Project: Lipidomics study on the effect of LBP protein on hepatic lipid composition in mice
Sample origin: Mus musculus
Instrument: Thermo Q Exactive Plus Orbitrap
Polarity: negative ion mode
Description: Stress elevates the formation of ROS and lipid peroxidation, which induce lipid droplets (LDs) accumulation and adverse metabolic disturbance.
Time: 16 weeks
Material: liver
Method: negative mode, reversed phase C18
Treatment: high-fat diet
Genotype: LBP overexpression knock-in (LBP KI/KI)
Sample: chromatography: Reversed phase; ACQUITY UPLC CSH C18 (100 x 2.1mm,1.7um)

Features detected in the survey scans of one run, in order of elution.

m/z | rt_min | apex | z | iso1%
405.265 | 16.75 | 1.1e5 | 1 | 27
227.091 | 16.75 | 6.6e4 | - | -
329.231 | 16.75 | 6.0e4 | - | -
329.158 | 16.75 | 3.7e4 | - | -
901.745 | 16.77 | 7.6e4 | - | -
313.200 | 16.77 | 5.4e4 | - | -
228.159 | 16.77 | 5.3e4 | - | -
297.045 | 16.77 | 4.9e4 | - | -
243.086 | 16.77 | 4.7e4 | - | -
253.179 | 16.77 | 4.2e4 | - | -
513.376 | 16.77 | 3.8e4 | - | -
270.214 | 16.80 | 5.6e4 | - | -
241.179 | 16.80 | 5.3e4 | - | -
927.761 | 16.80 | 4.0e4 | 1 | 71
215.027 | 16.82 | 4.9e4 | - | -
256.234 | 16.82 | 3.5e4 | - | -
297.169 | 16.84 | 4.3e4 | - | -
1004.860 | 16.87 | 3.1e5 | 1 | 84
916.829 | 16.87 | 1.5e5 | 1 | 67
377.083 | 16.89 | 6.0e4 | - | -
203.873 | 16.89 | 4.2e4 | - | -
281.210 | 16.89 | 3.8e4 | - | -
943.850 | 16.91 | 5.9e4 | - | -
942.844 | 16.91 | 5.4e4 | - | -
316.034 | 16.91 | 5.0e4 | - | -
339.231 | 16.91 | 3.5e4 | - | -
209.116 | 16.91 | 3.5e4 | - | -
361.161 | 16.94 | 2.6e5 | 1 | 16
202.013 | 16.94 | 8.4e4 | - | -
279.231 | 16.94 | 5.9e4 | - | -
308.914 | 16.94 | 4.6e4 | - | -
512.163 | 16.94 | 3.7e4 | - | -
285.169 | 16.94 | 3.6e4 | - | -
384.933 | 16.96 | 3.0e5 | - | -
452.920 | 16.96 | 2.9e5 | - | -
333.133 | 16.96 | 1.9e5 | - | -
306.917 | 16.96 | 1.6e5 | - | -
344.133 | 16.96 | 1.3e5 | - | -
435.891 | 16.96 | 1.3e5 | 1 | 20
236.104 | 16.96 | 1.3e5 | - | -
439.885 | 16.96 | 1.1e5 | - | -
520.907 | 16.96 | 1.0e5 | - | -
213.013 | 16.96 | 1.0e5 | - | -
238.930 | 16.96 | 9.8e4 | - | -
384.859 | 16.96 | 7.8e4 | - | -
446.903 | 16.96 | 7.6e4 | - | -
323.104 | 16.96 | 6.1e4 | - | -
350.123 | 16.96 | 4.9e4 | - | -
503.878 | 16.96 | 4.8e4 | - | -
455.099 | 16.96 | 4.7e4 | - | -
415.039 | 16.96 | 4.2e4 | - | -
357.876 | 16.96 | 4.0e4 | - | -
401.140 | 16.96 | 3.9e4 | - | -
317.963 | 16.96 | 3.7e4 | - | -
223.096 | 16.96 | 3.7e4 | - | -
220.145 | 16.96 | 3.7e4 | - | -
332.920 | 16.96 | 3.5e4 | - | -
378.151 | 16.96 | 3.5e4 | - | -
239.091 | 16.98 | 7.2e4 | - | -
923.818 | 16.98 | 7.1e4 | - | -
296.888 | 16.98 | 5.7e4 | - | -
214.013 | 16.98 | 4.0e4 | - | -
266.763 | 16.98 | 3.8e4 | - | -
313.164 | 16.98 | 3.8e4 | - | -
468.894 | 16.98 | 3.7e4 | - | -
269.174 | 17.01 | 6.5e4 | - | -
273.132 | 17.01 | 4.1e4 | - | -
239.164 | 17.01 | 3.7e4 | - | -
214.107 | 17.01 | 3.5e4 | - | -
207.064 | 17.03 | 8.1e4 | - | -
366.730 | 17.03 | 4.8e4 | - | -
293.210 | 17.03 | 4.6e4 | - | -
284.193 | 17.03 | 3.7e4 | - | -
405.265 | 17.05 | 1.5e5 | - | -
283.262 | 17.05 | 7.4e4 | - | -
209.925 | 17.05 | 5.5e4 | - | -
295.189 | 17.05 | 3.5e4 | - | -
313.076 | 17.07 | 1.1e5 | - | -
215.024 | 17.07 | 6.4e4 | - | -
217.106 | 17.07 | 6.0e4 | - | -
255.231 | 17.10 | 1.6e5 | - | -
226.089 | 17.10 | 4.9e4 | - | -
289.883 | 17.10 | 3.9e4 | - | -
281.247 | 17.12 | 2.1e5 | 1 | 21
215.064 | 17.12 | 6.7e4 | - | -
243.195 | 17.12 | 5.0e4 | - | -
271.153 | 17.12 | 4.3e4 | - | -
211.059 | 17.12 | 3.7e4 | - | -
205.070 | 17.12 | 3.6e4 | - | -
944.860 | 17.14 | 2.9e5 | 1 | 69
297.205 | 17.14 | 5.0e4 | - | -
275.112 | 17.14 | 3.5e4 | - | -
877.658 | 17.17 | 1.2e5 | - | -
313.863 | 17.17 | 1.1e5 | - | -
258.914 | 17.17 | 6.9e4 | - | -
298.885 | 17.17 | 5.7e4 | - | -
429.148 | 17.17 | 5.1e4 | - | -
327.252 | 17.17 | 4.7e4 | - | -
208.943 | 17.17 | 4.4e4 | - | -
878.660 | 17.19 | 1.1e5 | 1 | 40
384.859 | 17.19 | 7.9e4 | - | -
415.040 | 17.19 | 6.4e4 | - | -
207.868 | 17.19 | 5.8e4 | - | -
443.863 | 17.19 | 4.7e4 | - | -
292.771 | 17.19 | 4.2e4 | - | -
381.956 | 17.19 | 3.9e4 | - | -
325.101 | 17.21 | 4.1e4 | - | -
217.996 | 17.21 | 4.1e4 | - | -
468.893 | 17.21 | 3.9e4 | - | -
444.888 | 17.21 | 3.6e4 | - | -
306.917 | 17.23 | 1.8e5 | - | -
216.005 | 17.23 | 1.7e5 | - | -
520.907 | 17.23 | 1.4e5 | - | -
374.904 | 17.23 | 1.3e5 | - | -
439.886 | 17.23 | 1.2e5 | - | -
442.891 | 17.23 | 1.2e5 | - | -
1040.783 | 17.23 | 1.1e5 | - | -
588.894 | 17.23 | 8.9e4 | - | -
500.823 | 17.23 | 8.8e4 | - | -
514.890 | 17.23 | 7.6e4 | - | -
510.878 | 17.23 | 7.3e4 | - | -
503.878 | 17.23 | 6.8e4 | - | -
429.857 | 17.23 | 6.2e4 | - | -
578.865 | 17.23 | 5.3e4 | - | -
364.875 | 17.23 | 4.2e4 | - | -
432.862 | 17.23 | 4.0e4 | - | -
425.862 | 17.23 | 4.0e4 | - | -
530.863 | 17.23 | 3.7e4 | - | -
303.911 | 17.23 | 3.6e4 | - | -
377.270 | 17.30 | 2.9e5 | 1 | 24
459.324 | 17.30 | 2.4e5 | - | -
405.265 | 17.30 | 9.7e4 | - | -
232.043 | 17.30 | 8.4e4 | - | -
214.949 | 17.30 | 6.8e4 | - | -
366.729 | 17.30 | 6.0e4 | - | -
361.161 | 17.33 | 2.5e5 | - | -
362.734 | 17.33 | 1.7e5 | - | -
294.177 | 17.33 | 1.3e5 | - | -
242.174 | 17.33 | 1.3e5 | - | -
227.127 | 17.33 | 9.0e4 | - | -
364.730 | 17.33 | 8.6e4 | - | -
313.076 | 17.33 | 6.4e4 | - | -
215.163 | 17.33 | 5.1e4 | - | -
299.221 | 17.33 | 4.8e4 | - | -
253.106 | 17.33 | 4.6e4 | - | -
207.101 | 17.33 | 4.2e4 | - | -
214.988 | 17.33 | 4.1e4 | - | -
253.215 | 17.33 | 4.1e4 | - | -
272.796 | 17.35 | 5.2e4 | - | -
214.143 | 17.35 | 5.2e4 | - | -
271.117 | 17.35 | 5.0e4 | - | -
375.711 | 17.37 | 2.3e5 | - | -
946.876 | 17.37 | 1.4e5 | 1 | 74
377.708 | 17.37 | 1.4e5 | 1 | 18
339.252 | 17.37 | 5.8e4 | - | -
285.773 | 17.37 | 5.5e4 | - | -
287.771 | 17.37 | 4.4e4 | - | -
253.953 | 17.37 | 3.5e4 | - | -
500.823 | 17.40 | 1.0e5 | - | -
358.698 | 17.40 | 1.0e5 | - | -
227.163 | 17.40 | 4.6e4 | - | -
452.920 | 17.42 | 3.0e5 | - | -
446.903 | 17.42 | 9.8e4 | - | -
514.890 | 17.42 | 8.1e4 | - | -
462.876 | 17.42 | 7.0e4 | - | -
275.878 | 17.42 | 6.1e4 | - | -
332.920 | 17.42 | 4.5e4 | - | -
310.208 | 17.42 | 3.8e4 | - | -
272.833 | 17.42 | 3.6e4 | - | -
520.907 | 17.44 | 1.4e5 | - | -
510.878 | 17.44 | 9.9e4 | - | -
578.866 | 17.44 | 8.1e4 | - | -
436.874 | 17.44 | 5.2e4 | - | -
400.906 | 17.44 | 4.5e4 | - | -
413.886 | 17.44 | 4.4e4 | - | -
530.862 | 17.44 | 4.3e4 | - | -
504.861 | 17.44 | 3.6e4 | - | -
330.865 | 17.44 | 3.5e4 | - | -
232.913 | 17.44 | 3.5e4 | - | -
442.891 | 17.46 | 1.9e5 | - | -
374.904 | 17.46 | 1.8e5 | - | -
588.895 | 17.46 | 7.9e4 | - | -
368.887 | 17.46 | 6.3e4 | - | -
500.848 | 17.46 | 6.3e4 | - | -
568.836 | 17.46 | 5.2e4 | - | -
214.991 | 17.46 | 5.1e4 | - | -
452.846 | 17.46 | 3.7e4 | - | -
436.892 | 17.46 | 3.7e4 | - | -
466.839 | 17.46 | 3.6e4 | - | -
386.856 | 17.46 | 3.6e4 | - | -
960.892 | 17.49 | 2.5e5 | 1 | 56
355.703 | 17.49 | 8.3e4 | - | -
316.872 | 17.49 | 4.6e4 | - | -
434.859 | 17.49 | 4.2e4 | - | -
229.179 | 17.49 | 4.0e4 | - | -
582.878 | 17.49 | 3.6e4 | - | -
375.875 | 17.51 | 8.5e4 | - | -
919.705 | 17.53 | 1.1e5 | 1 | 91
229.872 | 17.55 | 1.4e5 | - | -
214.992 | 17.57 | 5.9e4 | - | -
283.776 | 17.60 | 6.1e4 | - | -
385.950 | 17.60 | 5.2e4 | - | -
277.143 | 17.62 | 3.6e4 | - | -
484.831 | 17.64 | 4.1e4 | - | -
466.839 | 17.64 | 3.8e4 | - | -
364.875 | 17.67 | 8.1e4 | - | -
443.862 | 17.67 | 5.6e4 | - | -
444.888 | 17.67 | 5.0e4 | - | -
562.146 | 17.67 | 4.7e4 | - | -
215.028 | 17.67 | 4.5e4 | - | -
987.786 | 17.67 | 4.5e4 | 1 | 99
512.875 | 17.67 | 4.5e4 | - | -
468.893 | 17.67 | 4.3e4 | - | -
214.024 | 17.67 | 3.7e4 | - | -
308.914 | 17.69 | 8.5e4 | - | -
333.936 | 17.69 | 5.8e4 | - | -
267.846 | 17.69 | 4.8e4 | - | -
536.881 | 17.69 | 4.1e4 | - | -
230.898 | 17.69 | 4.0e4 | - | -
537.094 | 17.69 | 3.6e4 | - | -
456.811 | 17.69 | 3.6e4 | - | -
223.976 | 17.71 | 5.4e4 | - | -
376.901 | 17.74 | 5.6e4 | - | -
256.861 | 17.74 | 4.2e4 | - | -
568.837 | 17.74 | 4.0e4 | - | -
513.166 | 17.74 | 3.8e4 | - | -
323.907 | 17.74 | 3.5e4 | - | -
269.138 | 17.74 | 3.5e4 | - | -
215.024 | 17.76 | 5.9e4 | - | -
214.951 | 17.76 | 5.5e4 | - | -
300.900 | 17.76 | 4.6e4 | - | -
301.540 | 17.76 | 4.4e4 | - | -
334.953 | 17.78 | 3.8e4 | - | -
366.872 | 17.83 | 4.8e4 | - | -
434.859 | 17.87 | 5.1e4 | - | -
469.910 | 17.87 | 4.5e4 | - | -
450.636 | 17.87 | 3.6e4 | - | -
265.849 | 17.89 | 6.4e4 | - | -
315.831 | 17.92 | 7.2e4 | - | -
379.080 | 17.92 | 3.6e4 | - | -
398.652 | 17.94 | 3.8e4 | - | -
214.989 | 17.96 | 4.6e4 | - | -
575.860 | 17.96 | 3.6e4 | - | -
392.853 | 17.98 | 4.1e4 | - | -
253.808 | 18.01 | 4.1e4 | - | -
354.846 | 18.01 | 3.7e4 | - | -
1101.870 | 18.01 | 3.6e4 | - | -
554.113 | 18.03 | 5.3e4 | - | -
330.865 | 18.03 | 4.0e4 | - | -
223.837 | 18.05 | 5.1e4 | - | -
214.992 | 18.07 | 5.6e4 | - | -
215.067 | 18.10 | 5.1e4 | - | -
215.027 | 18.10 | 3.8e4 | - | -
266.019 | 18.12 | 4.6e4 | - | -
301.542 | 18.14 | 4.0e4 | - | -
311.184 | 18.16 | 3.7e4 | - | -
303.143 | 18.25 | 4.0e4 | - | -
1102.872 | 18.25 | 3.6e4 | - | -
299.873 | 18.28 | 4.7e4 | - | -
361.870 | 18.30 | 5.5e4 | - | -
349.844 | 18.30 | 3.5e4 | - | -
243.086 | 18.32 | 4.1e4 | - | -
295.189 | 18.32 | 3.5e4 | - | -
317.829 | 18.34 | 5.5e4 | - | -
300.260 | 18.37 | 3.9e4 | - | -
225.148 | 18.39 | 3.7e4 | - | -
564.144 | 18.39 | 3.6e4 | - | -
219.843 | 18.41 | 2.7e5 | - | -
256.861 | 18.41 | 3.9e4 | - | -
255.820 | 18.43 | 2.4e5 | - | -
259.814 | 18.43 | 9.4e4 | - | -
331.883 | 18.46 | 1.7e5 | - | -
215.024 | 18.46 | 7.3e4 | - | -
214.989 | 18.46 | 4.7e4 | - | -
346.708 | 18.46 | 3.6e4 | - | -
257.817 | 18.48 | 2.6e5 | - | -
203.939 | 18.48 | 5.9e4 | - | -
700.477 | 18.48 | 5.5e4 | - | -
405.265 | 18.48 | 3.9e4 | - | -
201.939 | 18.50 | 7.7e4 | - | -
552.117 | 18.50 | 5.6e4 | - | -
590.180 | 18.50 | 4.0e4 | - | -
523.195 | 18.50 | 3.8e4 | - | -
285.169 | 18.50 | 3.6e4 | - | -
202.938 | 18.53 | 9.3e4 | - | -
323.184 | 18.53 | 3.5e4 | - | -
241.945 | 18.55 | 1.6e5 | - | -
281.948 | 18.55 | 8.2e4 | - | -
349.752 | 18.55 | 5.1e4 | - | -
391.869 | 18.55 | 3.8e4 | - | -
248.055 | 18.57 | 3.7e4 | - | -
323.104 | 18.60 | 2.2e5 | - | -
250.980 | 18.60 | 1.2e5 | - | -
522.192 | 18.60 | 1.1e5 | - | -
325.101 | 18.60 | 8.2e4 | - | -
493.239 | 18.60 | 5.2e4 | - | -
272.094 | 18.60 | 4.0e4 | - | -
288.899 | 18.60 | 3.7e4 | - | -
221.841 | 18.64 | 1.9e5 | - | -
204.939 | 18.64 | 1.4e5 | - | -
470.125 | 18.64 | 3.6e4 | - | -
434.890 | 18.64 | 3.5e4 | - | -
253.999 | 18.67 | 5.2e4 | - | -
471.330 | 18.69 | 1.6e5 | - | -
500.364 | 18.69 | 1.2e5 | - | -
443.299 | 18.69 | 7.9e4 | - | -
352.851 | 18.69 | 6.0e4 | - | -
327.953 | 18.69 | 4.4e4 | - | -
364.940 | 18.69 | 4.1e4 | - | -
331.174 | 18.69 | 3.5e4 | - | -
347.755 | 18.71 | 7.6e4 | - | -
985.630 | 18.71 | 3.6e4 | 1 | 72
215.064 | 18.73 | 5.7e4 | - | -
278.827 | 18.73 | 4.6e4 | - | -
536.244 | 18.73 | 4.1e4 | - | -
214.992 | 18.75 | 5.4e4 | - | -
410.810 | 18.78 | 4.5e4 | - | -
406.815 | 18.78 | 3.9e4 | - | -
273.916 | 18.78 | 3.7e4 | - | -
334.756 | 18.80 | 6.5e4 | - | -
350.123 | 18.82 | 1.4e5 | - | -
341.920 | 18.82 | 1.0e5 | - | -
505.134 | 18.82 | 7.1e4 | - | -
205.986 | 18.82 | 5.0e4 | - | -
596.161 | 18.82 | 4.3e4 | - | -
252.776 | 18.85 | 2.5e5 | - | -
346.880 | 18.85 | 1.6e5 | - | -
218.815 | 18.85 | 8.0e4 | - | -
438.815 | 18.85 | 3.9e4 | - | -
268.799 | 18.85 | 3.8e4 | - | -
473.612 | 18.87 | 2.0e5 | - | -
505.329 | 18.87 | 2.0e5 | - | -
254.773 | 18.87 | 1.6e5 | - | -
344.711 | 18.87 | 1.2e5 | - | -
220.812 | 18.87 | 8.6e4 | - | -
201.800 | 18.87 | 6.9e4 | - | -
383.674 | 18.87 | 6.6e4 | - | -
517.109 | 18.87 | 6.4e4 | - | -
469.619 | 18.87 | 5.9e4 | - | -
310.751 | 18.87 | 5.8e4 | - | -
585.044 | 18.87 | 5.0e4 | - | -
675.976 | 18.87 | 4.9e4 | - | -
215.027 | 18.87 | 3.7e4 | - | -
405.265 | 18.89 | 3.8e4 | - | -
360.734 | 18.89 | 3.7e4 | - | -
528.211 | 18.89 | 3.5e4 | - | -
436.818 | 18.91 | 5.3e4 | - | -
538.147 | 18.91 | 4.0e4 | - | -
344.883 | 18.94 | 1.7e5 | - | -
291.739 | 18.94 | 1.2e5 | - | -
307.896 | 18.94 | 1.2e5 | - | -
266.966 | 18.94 | 6.6e4 | - | -
312.748 | 18.94 | 5.1e4 | - | -
200.938 | 18.94 | 4.5e4 | - | -
377.684 | 18.94 | 4.2e4 | - | -
492.359 | 18.94 | 3.5e4 | - | -
388.116 | 18.96 | 3.7e4 | - | -
299.864 | 18.98 | 2.1e5 | - | -
348.876 | 18.98 | 6.6e4 | - | -
334.953 | 18.98 | 3.6e4 | - | -
317.924 | 19.01 | 5.5e4 | - | -
497.102 | 19.03 | 5.4e4 | - | -
221.901 | 19.05 | 7.4e4 | - | -
313.836 | 19.05 | 6.9e4 | - | -
939.624 | 19.05 | 3.7e4 | - | -
386.929 | 19.07 | 4.4e4 | - | -
396.958 | 19.07 | 3.9e4 | - | -
214.992 | 19.09 | 6.1e4 | - | -
264.028 | 19.12 | 2.1e5 | - | -
308.906 | 19.12 | 4.6e4 | - | -
366.903 | 19.12 | 4.2e4 | - | -
275.148 | 19.12 | 4.2e4 | - | -
564.145 | 19.12 | 3.7e4 | - | -
502.135 | 19.14 | 2.8e5 | 1 | 32
415.039 | 19.14 | 1.7e5 | - | -
490.110 | 19.14 | 5.2e4 | - | -
626.088 | 19.14 | 4.2e4 | - | -
496.099 | 19.16 | 2.2e5 | - | -
584.042 | 19.16 | 1.4e5 | - | -
534.153 | 19.16 | 1.2e5 | - | -
493.109 | 19.16 | 1.2e5 | - | -
586.038 | 19.16 | 1.1e5 | - | -
699.474 | 19.16 | 9.6e4 | - | -
460.327 | 19.16 | 8.5e4 | - | -
402.686 | 19.16 | 6.7e4 | - | -
389.802 | 19.16 | 5.3e4 | - | -
608.190 | 19.16 | 4.9e4 | - | -
526.215 | 19.16 | 4.2e4 | - | -
485.345 | 19.19 | 1.5e5 | - | -
494.620 | 19.19 | 5.6e4 | - | -
231.003 | 19.19 | 4.7e4 | - | -
553.836 | 19.19 | 4.1e4 | - | -
325.182 | 19.21 | 4.8e4 | - | -
332.016 | 19.21 | 4.3e4 | - | -
267.150 | 19.21 | 4.2e4 | - | -
470.125 | 19.21 | 3.7e4 | - | -
354.912 | 19.23 | 8.0e4 | - | -
535.155 | 19.23 | 3.9e4 | - | -
244.893 | 19.23 | 3.6e4 | - | -
254.816 | 19.23 | 3.6e4 | - | -
